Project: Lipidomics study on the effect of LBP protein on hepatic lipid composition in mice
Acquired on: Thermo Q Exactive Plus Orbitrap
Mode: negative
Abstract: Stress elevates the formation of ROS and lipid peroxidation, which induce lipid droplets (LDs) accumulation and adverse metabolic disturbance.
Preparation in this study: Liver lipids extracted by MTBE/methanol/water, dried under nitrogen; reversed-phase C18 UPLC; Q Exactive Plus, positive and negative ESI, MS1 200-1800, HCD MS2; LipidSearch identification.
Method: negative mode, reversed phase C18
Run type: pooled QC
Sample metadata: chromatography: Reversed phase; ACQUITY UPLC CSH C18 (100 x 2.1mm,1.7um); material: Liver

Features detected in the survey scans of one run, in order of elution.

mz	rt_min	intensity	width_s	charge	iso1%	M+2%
442.2965	1.98	1.2e6	12	1	34	-
380.2807	1.98	1.0e6	10	-	-	-
460.2831	1.98	9.6e5	10	1	25	-
395.3280	1.98	7.5e5	9	-	-	-
1103.6522	1.98	5.1e5	9	1	67	-
624.2930	1.98	5.0e5	16	-	-	-
418.3075	1.98	4.6e5	12	-	-	-
619.3408	1.98	3.6e5	8	-	-	-
557.3212	1.98	2.6e5	10	-	-	-
1530.9957	2.00	1.4e6	9	1	83	34
540.5580	2.00	8.9e5	10	1	25	-
670.2897	2.00	4.4e5	13	-	-	-
586.3258	2.00	2.7e5	5	-	-	-
583.3367	2.00	2.6e5	12	-	-	-
584.3584	2.02	4.4e5	17	-	-	-
540.0904	2.02	4.2e5	10	3	84	-
408.2577	2.02	3.9e5	13	-	-	-
1557.0075	2.02	3.7e5	8	1	117	-
487.2902	2.02	3.3e5	12	-	-	-
360.2547	2.04	8.7e5	10	-	-	-
624.3521	2.04	4.0e5	13	-	-	-
634.3345	2.04	3.3e5	24	-	-	-
301.2236	2.06	1.0e6	5	-	-	-
529.3132	2.06	8.5e5	12	-	-	-
1442.9433	2.06	8.2e5	8	1	98	-
437.2676	2.06	7.2e5	13	-	-	-
585.3239	2.06	6.7e5	12	-	-	-
1087.6945	2.06	5.2e5	8	-	-	-
457.2807	2.06	5.1e5	17	-	-	-
632.3435	2.06	4.1e5	11	-	-	-
535.2026	2.06	3.8e5	8	-	-	-
395.1531	2.06	3.6e5	12	-	-	-
1015.5990	2.06	2.9e5	13	-	-	-
696.3477	2.08	1.1e6	12	1	47	-
398.2695	2.08	1.1e6	12	1	31	-
1468.9600	2.08	2.9e5	8	1	91	-
299.2592	2.08	2.8e5	17	-	-	-
393.2457	2.08	2.6e5	16	-	-	-
927.5469	2.08	2.5e5	11	-	-	-
610.3373	2.11	1.4e6	12	1	38	-
345.2433	2.11	7.4e5	9	-	-	-
573.3905	2.11	7.2e5	13	-	-	-
324.2544	2.11	4.8e5	12	-	-	-
1400.8951	2.11	4.3e5	5	-	-	-
498.2905	2.11	3.5e5	15	-	-	-
536.2406	2.11	3.3e5	8	-	-	-
536.2985	2.11	2.2e5	21	-	-	-
520.2662	2.13	1.2e6	17	1	28	-
604.3128	2.13	3.5e5	9	-	-	-
390.2683	2.15	1.1e6	9	1	21	-
499.2871	2.15	1.1e6	12	-	-	-
281.2485	2.15	7.9e5	21	-	-	-
1426.9118	2.15	2.8e5	7	1	119	-
1088.5777	2.15	2.7e5	7	-	-	-
1041.6146	2.15	2.3e5	7	-	-	-
999.6438	2.17	9.5e5	8	1	51	-
722.3633	2.17	5.8e5	9	-	-	-
216.9968	2.17	1.8e5	8	-	-	-
957.5956	2.19	1.4e6	9	1	52	18
458.2734	2.19	1.3e6	11	1	40	-
374.2696	2.19	1.2e6	12	1	36	-
478.2536	2.19	8.5e5	11	-	-	-
578.2207	2.19	8.5e5	9	1	34	-
592.3624	2.22	1.4e6	15	1	31	-
599.3211	2.22	1.3e6	15	1	34	-
524.3356	2.22	9.8e5	11	1	29	-
375.1266	2.22	5.4e5	11	-	-	-
979.5772	2.22	2.3e5	11	-	-	-
954.5659	2.22	1.7e5	7	-	-	-
546.2818	2.24	1.1e6	16	1	25	-
795.2743	2.24	7.7e5	12	1	64	23
384.2575	2.24	6.3e5	12	-	-	-
705.4910	2.24	5.8e5	10	1	61	-
729.4926	2.24	3.3e5	5	-	-	-
496.3036	2.24	1.2e5	9	-	-	-
319.2277	2.26	1.3e6	23	1	24	-
478.3463	2.26	2.3e5	8	-	-	-
987.6437	2.26	2.2e5	8	-	-	-
608.2533	2.26	2.2e5	11	-	-	-
664.4211	2.26	2.2e5	11	-	-	-
477.1949	2.26	1.4e5	11	-	-	-
557.3613	2.26	1.4e5	8	-	-	-
562.2548	2.26	1.3e5	11	-	-	-
399.1274	2.26	1.1e5	8	-	-	-
681.2969	2.26	1.1e5	9	-	-	-
614.2703	2.29	1.9e5	15	-	-	-
684.4098	2.29	9.6e4	5	-	-	-
354.1135	2.29	7.7e4	7	-	-	-
526.3514	2.31	1.0e6	12	1	28	-
475.2875	2.31	3.2e5	11	-	-	-
321.2434	2.31	2.3e5	25	-	-	-
325.1111	2.31	1.6e5	11	-	-	-
361.1327	2.31	1.4e5	12	-	-	-
680.4950	2.31	1.4e5	8	-	-	-
530.3016	2.31	1.2e5	7	-	-	-
368.2804	2.33	1.3e6	13	1	25	-
434.2733	2.33	1.3e6	12	1	29	-
418.2964	2.33	1.3e6	12	1	30	-
655.4219	2.33	5.6e5	12	1	34	9
681.4919	2.33	4.2e5	11	1	43	-
508.3038	2.33	2.6e5	13	-	-	-
424.2862	2.33	1.6e5	15	-	-	-
562.3153	2.33	8.8e4	15	-	-	-
653.4066	2.33	8.2e4	7	-	-	-
466.3311	2.33	8.0e4	9	-	-	-
297.2343	2.33	7.6e4	9	-	-	-
657.4919	2.35	9.7e5	12	1	45	12
425.1424	2.35	2.6e5	9	1	31	-
388.2859	2.35	1.5e5	16	-	-	-
537.3255	2.35	1.3e5	13	-	-	-
739.5338	2.35	1.2e5	8	-	-	-
450.2910	2.38	6.6e5	16	-	-	-
494.3258	2.38	2.8e5	13	-	-	-
701.4272	2.38	2.5e5	12	-	-	-
399.2752	2.38	2.4e5	12	-	-	-
504.2728	2.38	2.2e5	11	-	-	-
691.3988	2.38	1.8e5	9	1	44	-
622.3350	2.38	1.4e5	13	-	-	-
552.3673	2.40	1.1e6	12	1	29	-
351.1269	2.40	1.0e6	11	1	21	-
356.2806	2.40	8.8e5	12	1	22	-
580.3627	2.40	4.1e5	15	1	38	-
325.2173	2.40	3.1e5	9	1	26	-
656.4952	2.40	2.2e5	13	-	-	-
498.1927	2.40	2.1e5	11	1	29	-
396.1247	2.40	1.9e5	11	1	26	-
389.2457	2.40	1.8e5	9	-	-	-
504.2707	2.40	1.7e5	14	-	-	-
783.5212	2.40	1.6e5	13	1	59	-
427.2670	2.40	1.6e5	13	-	-	-
459.1182	2.40	1.5e5	9	-	-	-
596.3577	2.40	1.3e5	13	1	41	-
414.3011	2.40	1.3e5	12	-	-	-
806.4648	2.40	1.2e5	9	-	-	-
571.3306	2.40	1.1e5	9	-	-	-
279.0388	2.40	1.0e5	19	-	-	-
452.1875	2.42	1.1e6	12	-	-	-
541.3159	2.42	6.4e5	11	1	46	11
754.4119	2.42	1.3e5	8	-	-	-
208.0644	2.42	8.7e4	19	-	-	-
509.3089	2.42	7.6e4	13	-	-	-
715.5335	2.44	9.9e5	15	1	49	14
426.3016	2.44	5.6e5	11	1	36	-
508.2133	2.44	3.7e5	12	1	35	-
633.4916	2.44	3.1e5	8	1	26	-
714.5369	2.44	2.1e5	15	-	-	-
460.2897	2.44	1.4e5	11	-	-	-
409.2769	2.44	1.3e5	14	-	-	-
772.4590	2.44	1.1e5	8	-	-	-
339.2152	2.44	9.3e4	11	-	-	-
275.0858	2.44	8.7e4	13	-	-	-
487.3212	2.44	7.7e4	11	-	-	-
364.2858	2.46	4.4e5	11	1	26	-
488.1500	2.46	3.0e5	12	1	31	-
652.3445	2.46	1.7e5	8	1	37	-
430.1449	2.46	1.6e5	12	1	40	-
533.3264	2.46	1.4e5	11	-	-	-
380.2417	2.46	1.4e5	11	-	-	-
251.2015	2.46	1.3e5	11	-	-	-
524.2988	2.46	1.0e5	24	-	-	-
779.5497	2.46	8.5e4	12	-	-	-
602.2693	2.46	8.1e4	12	-	-	-
607.3434	2.46	7.9e4	9	-	-	-
444.3120	2.49	1.2e6	12	1	31	5
702.3596	2.49	7.3e5	9	1	54	17
382.2963	2.49	5.9e5	12	1	26	-
399.1480	2.49	3.6e5	12	1	26	-
534.2814	2.49	2.6e5	12	1	24	-
390.3014	2.49	1.5e5	17	-	-	-
438.3001	2.49	1.3e5	9	1	46	-
618.3963	2.49	1.0e5	16	-	-	-
530.2849	2.49	9.2e4	11	-	-	-
449.1476	2.49	8.5e4	12	-	-	-
461.2732	2.49	8.1e4	12	-	-	-
474.3014	2.51	1.3e6	12	1	35	6
446.1401	2.51	8.0e5	12	1	30	8
417.1373	2.51	2.6e5	12	1	28	-
352.2857	2.51	2.5e5	15	-	-	-
686.3641	2.51	2.3e5	9	1	51	-
369.2046	2.51	1.2e5	17	-	-	-
362.1543	2.51	1.1e5	11	-	-	-
523.2980	2.51	8.2e4	8	-	-	-
647.3042	2.51	7.6e4	11	-	-	-
694.4305	2.53	4.0e5	15	1	41	-
495.3139	2.53	8.5e4	12	-	-	-
429.1077	2.55	7.8e5	15	1	32	18
492.3096	2.55	7.7e5	15	1	28	-
489.3095	2.55	4.4e5	12	1	29	-
464.3153	2.55	2.0e5	12	1	27	-
723.3356	2.55	1.3e5	9	1	48	-
397.3436	2.55	1.3e5	16	-	-	-
563.3524	2.55	8.4e4	8	-	-	-
678.3600	2.58	6.1e5	8	1	50	13
659.5070	2.58	3.4e5	11	1	45	-
347.2591	2.58	2.6e5	12	1	25	-
662.3654	2.58	2.1e5	10	1	46	-
352.1711	2.58	1.6e5	8	-	-	-
396.1609	2.58	8.8e4	9	-	-	-
303.2328	2.58	8.4e4	28	-	-	-
310.9308	2.58	7.9e4	15	-	-	-
397.1688	2.60	9.7e4	11	-	-	-
249.9776	2.60	9.2e4	30	-	-	-
549.3141	2.60	8.3e4	7	-	-	-
673.3200	2.60	8.3e4	7	-	-	-
304.9140	2.60	7.6e4	13	-	-	-
400.2858	2.62	5.4e5	13	1	30	-
265.1478	2.62	3.4e5	31	-	-	-
611.3715	2.62	1.4e5	16	-	-	-
242.9433	2.62	1.3e5	17	-	-	-
459.2959	2.62	1.1e5	11	-	-	-
396.1156	2.62	1.1e5	7	-	-	-
407.1473	2.62	8.3e4	9	-	-	-
445.1303	2.62	8.1e4	5	-	-	-
235.9258	2.62	7.8e4	27	-	-	-
654.3600	2.64	1.3e6	8	1	47	-
422.1403	2.64	1.1e6	9	1	27	5
402.3015	2.64	6.1e5	19	1	30	-
375.1481	2.64	3.3e5	9	1	26	-
365.2308	2.64	3.1e5	12	1	23	-
393.1373	2.64	2.1e5	9	1	26	-
478.1664	2.64	1.0e5	8	-	-	-
479.2806	2.64	8.6e4	8	-	-	-
419.2570	2.64	7.7e4	12	-	-	-
638.3653	2.66	5.3e5	7	1	44	-
497.3958	2.66	3.0e5	9	-	-	-
609.3590	2.66	2.4e5	15	-	-	-
399.2544	2.66	1.6e5	14	-	-	-
406.2572	2.66	1.5e5	12	-	-	-
766.3081	2.66	1.5e5	11	-	-	-
403.2815	2.66	1.4e5	7	-	-	-
380.1661	2.66	1.1e5	8	-	-	-
513.3370	2.66	1.1e5	9	-	-	-
772.3251	2.66	1.1e5	11	-	-	-
834.2974	2.66	9.2e4	7	-	-	-
477.3042	2.66	8.6e4	8	-	-	-
277.2171	2.69	1.5e6	12	1	22	-
642.3622	2.69	5.8e5	11	1	27	-
464.1505	2.69	5.3e5	8	1	34	-
558.3334	2.69	4.5e5	12	-	-	-
394.2574	2.69	4.4e5	9	1	39	-
698.3201	2.69	3.8e5	13	-	-	-
485.3271	2.69	3.4e5	12	1	31	-
406.1450	2.69	3.4e5	8	-	-	-
559.3412	2.69	3.3e5	13	-	-	-
339.2327	2.69	3.2e5	13	1	36	-
328.2765	2.69	1.9e5	12	-	-	-
472.3640	2.69	1.8e5	12	-	-	-
488.3143	2.69	1.5e5	13	-	-	-
373.2747	2.69	1.1e5	8	-	-	-
626.3213	2.69	1.1e5	8	-	-	-
1001.6596	2.69	1.1e5	7	-	-	-
652.3830	2.69	1.1e5	11	-	-	-
622.3727	2.69	9.5e4	8	-	-	-
591.3371	2.69	9.1e4	11	-	-	-
518.2891	2.69	8.0e4	5	-	-	-
1064.6986	2.69	7.9e4	8	-	-	-
461.3121	2.71	2.8e5	9	1	31	-
633.4915	2.71	1.6e5	8	-	-	-
1227.6993	2.71	1.5e5	8	-	-	-
682.3411	2.71	1.5e5	10	1	71	-
560.3309	2.71	1.4e5	13	-	-	-
221.1543	2.71	1.4e5	29	-	-	-
497.3306	2.71	1.1e5	10	-	-	-
339.2153	2.71	1.1e5	5	-	-	-
1159.7140	2.73	4.7e5	9	1	63	29
704.3744	2.73	3.0e5	10	-	-	-
568.1194	2.73	2.6e5	9	3	63	-
277.1228	2.73	1.9e5	11	-	-	-
218.1029	2.73	9.8e4	7	-	-	-
395.2203	2.75	9.6e5	7	-	-	-
568.6158	2.75	2.6e5	7	-	-	-
699.3240	2.75	1.9e5	11	-	-	-
585.3584	2.78	1.2e6	11	1	42	-
539.3536	2.78	5.4e5	9	-	-	-
568.4296	2.78	4.3e5	8	-	-	-
704.3377	2.78	4.1e5	13	1	44	-
1615.0867	2.78	3.8e5	9	1	100	42
569.3125	2.78	3.2e5	11	-	-	-
475.1632	2.78	2.8e5	8	-	-	-
652.3242	2.78	2.5e5	11	1	36	-
494.2885	2.78	1.9e5	7	-	-	-
201.1127	2.78	1.4e5	39	-	-	-
227.1285	2.78	9.0e4	38	-	-	-
323.2593	2.80	5.3e5	8	-	-	-
456.1612	2.80	3.8e5	9	-	-	-
476.3177	2.80	3.8e5	8	1	40	-
373.2384	2.80	3.0e5	12	-	-	-
850.5972	2.80	2.8e5	7	1	72	-
472.1556	2.82	1.1e6	15	1	43	-
465.2991	2.82	5.3e5	8	-	-	-
283.2431	2.82	5.2e5	7	1	24	35
419.3014	2.82	4.6e5	8	-	-	-
423.2939	2.82	3.2e5	11	-	-	-
907.6184	2.82	2.6e5	10	-	-	-
1527.0355	2.82	2.4e5	5	1	106	-
752.3965	2.82	2.0e5	9	-	-	-
457.1909	2.82	2.0e5	8	-	-	-
738.3964	2.84	1.2e6	11	1	51	16
446.1329	2.84	4.4e5	8	-	-	-
1071.6617	2.84	4.0e5	8	1	51	-
443.1534	2.84	3.8e5	13	-	-	-
725.3823	2.84	2.7e5	10	-	-	-
444.1566	2.84	2.4e5	7	-	-	-
660.3745	2.84	2.3e5	14	-	-	-
339.2538	2.84	2.1e5	25	-	-	-
1020.6692	2.84	2.0e5	7	-	-	-
208.0645	2.84	1.9e5	5	-	-	-
480.3620	2.87	8.2e5	13	-	-	-
1484.9888	2.87	3.3e5	7	1	84	-
301.2231	2.87	3.1e5	11	-	-	-
309.2071	2.87	1.2e5	17	-	-	-
425.1642	2.89	6.7e5	15	1	33	-
632.3433	2.89	2.9e5	9	-	-	-
975.6426	2.89	2.7e5	17	-	-	-
486.1978	2.89	2.2e5	8	-	-	-
833.6033	2.89	1.8e5	9	-	-	-
724.3794	2.91	7.6e5	12	-	-	-
867.5909	2.91	6.7e5	9	1	50	-
462.1276	2.91	3.0e5	11	-	-	-
503.1127	2.91	2.0e5	10	-	-	-
481.5060	2.91	1.6e5	9	-	-	-
502.1139	2.91	1.4e5	9	-	-	-
283.2641	2.93	1.2e6	17	1	23	-
983.6092	2.93	1.1e6	14	1	58	-
1442.9428	2.93	4.6e5	8	1	98	39
1464.9238	2.93	2.6e5	5	1	77	-
621.2386	2.96	4.5e5	13	1	40	-
327.1268	2.96	3.3e5	13	-	-	-
428.1869	2.96	2.7e5	18	-	-	-
449.2686	2.96	1.7e5	9	-	-	-
301.2186	2.98	5.1e5	7	-	-	-
480.2451	2.98	4.8e5	16	-	-	-
609.4922	2.98	3.9e5	16	-	-	-
1051.5971	2.98	2.8e5	12	-	-	-
412.1926	2.98	1.9e5	16	-	-	-
777.5188	2.98	1.4e5	17	-	-	-
227.1285	2.98	9.1e4	63	-	-	-
661.5231	3.00	6.0e5	8	1	54	-
730.3914	3.00	5.0e5	8	-	-	-
634.5116	3.00	4.2e5	8	-	-	-
426.2893	3.00	2.7e5	16	-	-	-
435.2781	3.00	2.6e5	7	-	-	-
776.5144	3.00	1.7e5	14	-	-	-
340.2855	3.02	1.5e6	10	1	23	-
455.2108	3.02	9.5e5	16	-	-	-
610.2685	3.02	6.4e5	18	1	29	-
454.2034	3.02	5.5e5	13	-	-	-
354.1449	3.02	3.8e5	13	-	-	-
413.2706	3.02	1.2e5	13	-	-	-
517.3189	3.04	1.4e6	12	1	24	-
724.4593	3.04	1.2e6	11	1	51	16
616.2854	3.04	8.1e5	14	1	29	-
543.3349	3.04	7.3e5	18	-	-	-
678.2557	3.04	4.4e5	14	-	-	-
484.2129	3.04	4.0e5	13	1	44	-
378.3015	3.04	3.5e5	10	1	31	-
516.3227	3.04	3.4e5	12	-	-	-
391.2620	3.04	3.4e5	10	-	-	-
893.6064	3.04	3.4e5	9	-	-	-
564.2718	3.04	2.8e5	18	-	-	-
578.3467	3.04	2.5e5	27	1	48	-
442.3330	3.04	2.4e5	9	-	-	-
631.4742	3.04	2.2e5	8	-	-	-
1052.6000	3.04	1.5e5	12	-	-	-
625.2335	3.04	1.5e5	11	-	-	-
469.3160	3.04	1.3e5	16	-	-	-
475.1143	3.04	1.3e5	12	-	-	-
596.2791	3.04	1.2e5	25	-	-	-
813.4439	3.04	7.6e4	12	-	-	-
370.2961	3.06	1.3e6	9	1	23	-
401.2906	3.06	2.8e5	10	-	-	-
452.3178	3.06	2.4e5	9	-	-	-
350.2696	3.06	1.2e5	26	-	-	-
704.3377	3.06	1.2e5	26	-	-	-
844.5885	3.06	1.1e5	5	-	-	-
785.4282	3.06	1.0e5	5	-	-	-
299.2229	3.06	7.7e4	13	-	-	-
443.3011	3.06	7.6e4	25	-	-	-
253.2171	3.08	5.7e5	14	-	-	-
419.1534	3.08	4.0e5	12	1	26	-
542.3375	3.08	3.1e5	25	-	-	-
746.2428	3.08	2.4e5	8	1	28	-
500.2077	3.08	1.7e5	6	-	-	-
659.5271	3.08	1.7e5	10	-	-	-
470.1986	3.08	1.6e5	11	-	-	-
632.2584	3.08	1.4e5	14	-	-	-
814.2296	3.08	1.3e5	20	-	-	-
444.3146	3.08	1.2e5	7	-	-	-
512.3067	3.08	9.4e4	9	-	-	-
501.1788	3.08	7.9e4	9	-	-	-
735.5208	3.11	1.1e6	8	1	43	10
448.1557	3.11	1.1e6	13	1	36	-
401.1639	3.11	6.1e5	12	1	32	-
607.4743	3.11	4.1e5	8	1	51	-
690.3961	3.11	3.7e5	10	1	58	-
451.1640	3.11	3.5e5	12	-	-	-
429.2662	3.11	3.4e5	25	-	-	-
476.3170	3.11	3.2e5	9	-	-	-
656.3747	3.11	2.6e5	12	1	59	-
914.5442	3.11	2.5e5	18	1	58	-
